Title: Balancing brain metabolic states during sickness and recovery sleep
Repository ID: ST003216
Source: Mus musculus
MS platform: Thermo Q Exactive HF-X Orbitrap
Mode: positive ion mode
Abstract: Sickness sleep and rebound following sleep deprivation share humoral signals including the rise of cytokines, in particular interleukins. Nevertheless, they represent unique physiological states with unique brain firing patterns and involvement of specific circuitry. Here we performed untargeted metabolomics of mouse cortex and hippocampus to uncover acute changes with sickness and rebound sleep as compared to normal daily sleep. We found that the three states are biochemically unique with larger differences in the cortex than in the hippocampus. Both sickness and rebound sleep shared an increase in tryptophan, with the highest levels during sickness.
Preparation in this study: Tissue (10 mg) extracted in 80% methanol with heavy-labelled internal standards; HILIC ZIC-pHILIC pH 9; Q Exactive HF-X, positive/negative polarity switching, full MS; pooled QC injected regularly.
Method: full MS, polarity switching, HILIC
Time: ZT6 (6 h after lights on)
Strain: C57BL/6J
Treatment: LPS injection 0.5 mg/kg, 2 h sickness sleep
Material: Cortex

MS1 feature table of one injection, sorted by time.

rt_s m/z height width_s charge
270 178.1086 6.4e5 8 -
270 148.0869 6.4e5 8 -
270 206.1025 6.0e5 15 -
270 111.0553 5.8e5 5 -
270 150.0662 5.1e5 6 -
270 209.1032 5.0e5 8 -
270 127.0865 4.9e5 6 -
270 142.0975 4.6e5 7 -
270 109.0760 4.2e5 7 -
270 138.1024 4.2e5 10 -
270 102.0662 4.0e5 6 -
270 141.0657 3.9e5 8 -
270 187.0973 3.6e5 8 -
270 184.1081 3.3e5 7 -
270 130.0974 2.9e5 14 -
270 143.0814 2.9e5 15 -
271 85.0760 5.8e6 5 -
271 74.0600 1.3e6 52 -
271 103.0865 1.3e6 6 -
271 119.0814 7.5e5 7 -
271 87.0553 4.4e5 7 -
271 154.1227 3.8e5 5 -
271 115.0502 2.9e5 3 -
272 241.2034 2.4e6 27 2
272 137.0934 1.5e6 20 -
273 384.2029 3.4e6 26 -
273 303.1217 3.1e6 15 1
273 154.1104 7.1e5 16 -
273 281.1467 4.6e5 8 -
273 356.1539 2.7e5 28 -
274 135.1015 3.1e6 11 -
274 137.0780 1.7e6 16 -
274 302.1253 7.5e5 16 -
274 383.2066 7.0e5 25 -
274 319.0955 6.5e5 17 -
275 160.0967 4.7e6 10 -
275 155.1106 3.5e6 19 -
275 137.0774 1.7e6 13 -
275 447.1808 3.9e5 11 -
275 583.2544 2.8e5 8 -
